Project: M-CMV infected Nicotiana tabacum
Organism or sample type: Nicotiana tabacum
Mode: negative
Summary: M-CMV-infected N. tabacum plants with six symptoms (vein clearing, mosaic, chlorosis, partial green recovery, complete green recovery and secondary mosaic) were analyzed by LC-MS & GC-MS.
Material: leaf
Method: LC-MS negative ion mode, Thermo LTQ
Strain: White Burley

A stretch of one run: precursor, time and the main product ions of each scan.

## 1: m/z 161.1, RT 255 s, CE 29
58.7, 11
72.9, 32
82.8, 11
88.9, 21
96.9, 14
101.0, 33
112.9, 28
114.8, 12
116.8, 100
129.8, 10
130.7, 62
132.9, 51
143.0, 15
161.0, 33

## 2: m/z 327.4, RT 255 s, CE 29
170.9, 98
183.0, 11
201.2, 28
209.0, 9
211.0, 33
221.2, 10
229.1, 53
239.1, 12
273.1, 10
291.2, 75
292.3, 15
308.3, 12
309.3, 100
310.3, 18

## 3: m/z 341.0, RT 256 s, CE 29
221.2, 6
235.2, 30
237.2, 5
239.1, 55
253.1, 100
265.0, 11

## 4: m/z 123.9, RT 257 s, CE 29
59.8, 6
61.7, 65
79.5, 75
90.8, 14
97.0, 4
105.0, 9
123.8, 100

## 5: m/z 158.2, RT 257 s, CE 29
157.3, 32
158.1, 100

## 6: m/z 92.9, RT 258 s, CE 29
73.0, 1
92.7, 100

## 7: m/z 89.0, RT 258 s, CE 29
87.9, 18
88.8, 100

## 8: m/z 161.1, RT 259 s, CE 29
72.7, 21
88.8, 25
96.8, 14
98.7, 11
100.8, 23
113.0, 16
114.9, 12
116.7, 100
130.0, 12
131.0, 46
132.3, 12
133.0, 40
142.6, 15
161.0, 35

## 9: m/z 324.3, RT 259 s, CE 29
235.1, 5
237.1, 7
263.2, 87
264.1, 13
279.2, 42
280.2, 8
289.2, 23
290.2, 5
305.2, 5
306.4, 19
307.2, 100
308.3, 15

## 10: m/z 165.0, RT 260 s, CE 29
73.7, 10
74.9, 9
92.9, 11
100.8, 5
101.9, 6
121.0, 13
132.0, 6
132.9, 17
135.9, 12
136.9, 38
146.8, 100
147.9, 8
148.9, 33
164.9, 19

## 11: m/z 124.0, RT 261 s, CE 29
59.7, 11
61.6, 66
79.2, 24
79.8, 49
90.9, 13
104.8, 14
123.8, 100

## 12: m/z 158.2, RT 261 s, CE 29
157.0, 19
158.0, 100

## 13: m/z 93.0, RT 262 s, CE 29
92.7, 100

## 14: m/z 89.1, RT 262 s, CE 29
87.7, 14
88.7, 100

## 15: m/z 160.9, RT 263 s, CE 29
58.7, 17
72.8, 26
88.9, 22
96.8, 21
98.7, 14
100.7, 41
112.8, 23
114.8, 17
116.8, 100
129.9, 13
130.9, 62
132.9, 67
142.9, 13
160.9, 29

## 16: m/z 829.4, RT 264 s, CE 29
329.2, 100
498.6, 29
587.2, 20
662.3, 38
665.6, 25
690.5, 25
747.4, 17
762.3, 17
784.3, 46
785.3, 46
796.5, 38
808.5, 49
810.5, 49
811.8, 27

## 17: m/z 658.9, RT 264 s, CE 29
328.6, 5
329.3, 100
471.2, 6

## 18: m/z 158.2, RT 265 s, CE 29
157.0, 21
158.0, 100

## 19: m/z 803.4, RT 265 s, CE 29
771.4, 100
772.4, 20

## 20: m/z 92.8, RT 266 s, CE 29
91.8, 10
92.8, 100

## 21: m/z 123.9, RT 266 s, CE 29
59.7, 8
61.1, 10
61.8, 67
79.1, 12
79.8, 45
90.8, 15
103.9, 6
104.9, 13
123.8, 100

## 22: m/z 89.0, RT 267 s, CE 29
87.8, 18
88.7, 100

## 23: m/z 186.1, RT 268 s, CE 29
90.8, 18
91.8, 26
92.9, 17
115.9, 16
123.0, 16
123.8, 45
124.9, 44
140.9, 37
145.8, 17
146.8, 29
147.9, 37
165.8, 31
166.8, 100
167.9, 43

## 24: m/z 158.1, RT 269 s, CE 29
113.0, 1
158.0, 100

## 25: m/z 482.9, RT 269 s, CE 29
242.2, 8
362.2, 11
363.1, 7
398.5, 7
420.1, 7
438.4, 19
439.1, 100
440.3, 8
446.0, 8
450.4, 15
455.6, 12
463.3, 7
464.3, 8
465.4, 19

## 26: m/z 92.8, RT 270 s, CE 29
60.9, 1
92.8, 100

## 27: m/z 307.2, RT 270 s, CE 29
121.0, 4
185.1, 28
209.0, 8
211.1, 4
235.0, 40
289.1, 100
290.3, 6

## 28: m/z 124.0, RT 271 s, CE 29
59.1, 7
59.8, 13
60.8, 4
61.7, 52
78.8, 5
79.7, 36
80.7, 4
90.9, 10
96.9, 2
103.7, 3
104.9, 5
123.8, 100

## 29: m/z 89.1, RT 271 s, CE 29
88.0, 24
88.8, 100

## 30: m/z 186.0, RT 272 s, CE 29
90.9, 12
91.8, 22
92.9, 16
122.9, 12
123.9, 25
124.9, 38
134.8, 14
141.0, 24
147.0, 40
147.9, 33
165.8, 36
166.9, 100
167.9, 42
186.0, 23

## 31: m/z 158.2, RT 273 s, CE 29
112.9, 1
129.0, 1
138.9, 1
158.0, 100

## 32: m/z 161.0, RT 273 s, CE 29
58.7, 16
72.9, 31
84.8, 21
88.7, 26
96.9, 24
100.4, 12
101.0, 25
112.8, 31
116.8, 100
129.8, 16
130.8, 58
132.8, 79
142.8, 20
161.0, 29

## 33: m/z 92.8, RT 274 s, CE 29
92.0, 12
92.7, 100

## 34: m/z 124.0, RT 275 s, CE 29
59.8, 8
61.6, 64
79.1, 14
79.8, 33
80.7, 9
90.8, 12
96.9, 5
105.0, 15
107.8, 3
123.9, 100

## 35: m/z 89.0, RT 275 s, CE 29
87.9, 15
88.9, 100

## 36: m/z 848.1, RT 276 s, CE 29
538.6, 17
565.1, 17
725.5, 20
728.3, 17
737.9, 29
785.7, 25
786.4, 21
802.9, 22
814.4, 22
815.5, 100
816.4, 20
817.5, 23
828.8, 20
830.6, 28

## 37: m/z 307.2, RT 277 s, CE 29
120.9, 4
185.0, 21
209.1, 7
211.1, 5
235.0, 44
289.2, 100
290.4, 6

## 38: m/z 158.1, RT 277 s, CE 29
113.0, 1
129.0, 1
158.1, 100

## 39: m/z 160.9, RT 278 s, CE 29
72.8, 29
82.8, 13
88.8, 26
96.9, 21
100.8, 31
112.9, 18
114.8, 13
116.9, 100
130.0, 15
130.9, 59
132.3, 14
132.9, 61
143.0, 21
161.0, 33

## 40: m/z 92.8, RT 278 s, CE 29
62.1, 1
72.0, 1
72.9, 1
92.8, 100

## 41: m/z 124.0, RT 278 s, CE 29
59.7, 6
61.7, 55
79.0, 10
79.8, 37
90.9, 15
92.0, 4
96.9, 7
104.8, 7
105.9, 7
123.8, 100

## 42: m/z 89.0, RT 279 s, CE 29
59.9, 1
70.9, 1
88.7, 100

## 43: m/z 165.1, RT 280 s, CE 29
73.8, 11
86.8, 7
92.8, 15
100.7, 8
101.7, 12
102.8, 8
120.9, 18
132.9, 20
136.0, 16
137.0, 43
146.8, 100
147.9, 10
148.8, 35
164.9, 21

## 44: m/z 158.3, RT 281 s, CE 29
112.9, 1
114.7, 2
129.0, 1
138.9, 1
141.0, 1
158.1, 100

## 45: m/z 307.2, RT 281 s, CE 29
171.0, 19
289.1, 100

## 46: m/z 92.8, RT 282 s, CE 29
91.9, 11
92.8, 100

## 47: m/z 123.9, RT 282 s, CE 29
59.5, 3
61.8, 54
79.8, 45
90.8, 15
91.9, 5
96.9, 6
104.8, 11
123.9, 100

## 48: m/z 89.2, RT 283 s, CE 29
74.9, 100

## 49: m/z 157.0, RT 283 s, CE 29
113.0, 1
139.0, 1
157.0, 100

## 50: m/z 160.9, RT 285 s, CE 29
58.8, 16
72.8, 25
82.8, 15
84.9, 11
88.8, 15
96.9, 19
100.7, 53
113.0, 25
114.7, 12
116.8, 100
130.8, 67
133.0, 49
142.8, 16
161.1, 24

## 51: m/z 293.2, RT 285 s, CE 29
221.1, 31
236.0, 100

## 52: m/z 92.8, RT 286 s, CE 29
60.9, 1
73.9, 1
92.7, 100

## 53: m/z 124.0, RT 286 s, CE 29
59.7, 5
61.7, 59
79.6, 48
80.7, 3
90.8, 11
96.8, 6
104.8, 9
123.8, 100

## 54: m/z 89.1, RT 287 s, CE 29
87.8, 14
88.7, 100

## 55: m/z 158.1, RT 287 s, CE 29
112.9, 2
139.0, 1
140.0, 1
140.9, 1
158.1, 100

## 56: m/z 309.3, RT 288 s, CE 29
170.9, 6
227.1, 7
291.3, 100
292.4, 6

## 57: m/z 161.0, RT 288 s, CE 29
58.7, 14
72.8, 24
84.9, 12
86.7, 9
88.8, 22
96.9, 17
100.8, 54
112.8, 65
114.9, 16
116.8, 100
131.0, 69
132.8, 73
142.9, 30
161.0, 24

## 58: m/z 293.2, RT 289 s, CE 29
193.0, 25
221.1, 36
236.1, 100
237.1, 4
249.2, 23
250.2, 5

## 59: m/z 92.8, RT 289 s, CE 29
73.9, 1
92.8, 100

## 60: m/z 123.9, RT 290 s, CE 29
59.0, 3
59.8, 9
61.8, 19
79.6, 20
90.8, 11
91.9, 2
104.3, 3
104.9, 13
123.9, 100

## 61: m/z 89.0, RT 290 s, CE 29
74.0, 1
88.8, 100

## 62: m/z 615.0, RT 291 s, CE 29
571.3, 100

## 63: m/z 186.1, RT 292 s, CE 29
90.8, 25
92.0, 24
115.9, 22
121.9, 18
122.8, 17
123.9, 27
124.9, 61
140.8, 27
147.0, 48
148.0, 33
154.9, 18
165.8, 41
166.9, 100
167.9, 50

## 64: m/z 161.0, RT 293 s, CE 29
58.8, 16
72.9, 32
88.9, 32
96.9, 17
98.8, 12
100.7, 57
112.9, 36
114.9, 14
116.1, 13
116.8, 100
130.9, 66
132.9, 70
142.8, 23
161.0, 22

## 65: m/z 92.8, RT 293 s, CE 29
92.0, 12
92.8, 100

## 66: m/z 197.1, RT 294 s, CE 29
153.0, 41
179.0, 100
180.9, 4

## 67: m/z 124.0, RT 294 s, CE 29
59.0, 2
59.9, 4
61.7, 30
78.1, 3
79.7, 19
90.7, 11
96.9, 4
104.8, 8
107.9, 3
123.8, 100

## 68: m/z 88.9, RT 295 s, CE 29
58.9, 1
71.0, 1
88.7, 100

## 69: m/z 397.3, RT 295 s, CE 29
112.9, 4
118.9, 18
124.9, 4
130.9, 12
143.0, 38
158.9, 6
160.9, 100
178.9, 74

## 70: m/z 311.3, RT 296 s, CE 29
138.9, 16
171.0, 38
172.1, 16
193.1, 23
201.0, 5
202.0, 6
211.0, 18
274.1, 9
292.1, 38
293.1, 100
294.2, 18

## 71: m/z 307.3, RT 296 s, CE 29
209.0, 43
245.2, 7
289.1, 100

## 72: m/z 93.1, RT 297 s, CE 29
91.9, 9
92.9, 100

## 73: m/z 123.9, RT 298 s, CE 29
61.7, 27
79.1, 4
79.8, 19
90.8, 12
96.9, 6
104.9, 7
108.9, 1
123.7, 100

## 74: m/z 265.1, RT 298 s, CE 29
143.0, 26
247.0, 100

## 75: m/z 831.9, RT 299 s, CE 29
268.0, 17
291.3, 20
311.1, 17
397.4, 21
433.3, 100
514.3, 22
595.5, 24
676.2, 20
739.8, 17
759.9, 25
800.6, 36
812.5, 46
814.2, 64
815.9, 20

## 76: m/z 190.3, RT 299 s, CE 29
189.1, 9
190.1, 100

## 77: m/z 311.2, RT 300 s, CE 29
139.0, 20
171.0, 32
211.1, 11
293.1, 100
294.2, 16

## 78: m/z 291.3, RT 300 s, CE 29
165.1, 36
247.2, 33
248.2, 6
273.1, 100
274.1, 19

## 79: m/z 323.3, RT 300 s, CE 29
305.3, 100

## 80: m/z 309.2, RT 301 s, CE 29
155.0, 12
170.9, 11
193.0, 9
265.2, 4
291.2, 100

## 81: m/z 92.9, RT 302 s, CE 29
91.8, 6
92.8, 100

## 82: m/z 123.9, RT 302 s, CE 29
59.9, 3
61.7, 24
78.8, 3
79.7, 15
90.7, 11
91.8, 4
96.7, 7
104.8, 4
123.9, 100

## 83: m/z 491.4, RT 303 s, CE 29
171.1, 8
233.1, 18
235.2, 15
251.0, 79
252.1, 11
259.2, 11
277.0, 100
278.2, 15
295.2, 8
352.0, 8
447.3, 9
455.4, 12
473.3, 54
474.4, 16

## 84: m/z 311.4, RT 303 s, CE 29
170.9, 90
172.0, 9
183.0, 8
185.1, 12
187.1, 8
188.1, 8
197.0, 6
201.2, 50
210.2, 7
275.2, 40
276.2, 7
292.3, 31
293.2, 100
294.3, 18

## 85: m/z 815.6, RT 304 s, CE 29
537.3, 78
538.4, 17
559.4, 100
560.4, 28

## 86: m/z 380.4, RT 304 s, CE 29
319.2, 94
320.2, 22
327.3, 14
335.3, 100
336.3, 22
345.3, 28
346.4, 5
352.3, 7
362.3, 26
363.2, 98
364.2, 22

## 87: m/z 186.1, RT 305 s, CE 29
90.5, 23
91.8, 28
92.8, 24
115.9, 15
121.8, 13
123.8, 26
125.0, 47
140.8, 30
146.9, 39
148.0, 43
166.0, 41
166.9, 100
168.0, 58
186.0, 27

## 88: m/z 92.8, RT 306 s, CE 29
60.9, 1
92.8, 100

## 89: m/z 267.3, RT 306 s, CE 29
96.8, 5
123.0, 6
125.0, 7
126.9, 17
138.9, 7
140.9, 6
143.0, 47
150.9, 7
223.0, 44
224.1, 8
249.1, 100
250.2, 18

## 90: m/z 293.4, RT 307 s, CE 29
171.0, 7
183.0, 10
211.0, 40
212.2, 5
221.3, 5
231.1, 4
236.2, 12
249.2, 18
265.2, 17
274.6, 5
275.2, 100
276.3, 13

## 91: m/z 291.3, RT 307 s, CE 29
125.0, 7
171.0, 11
185.0, 100
186.1, 10
193.1, 5
197.0, 14
209.1, 7
247.1, 19
273.2, 53
274.2, 10
289.1, 7
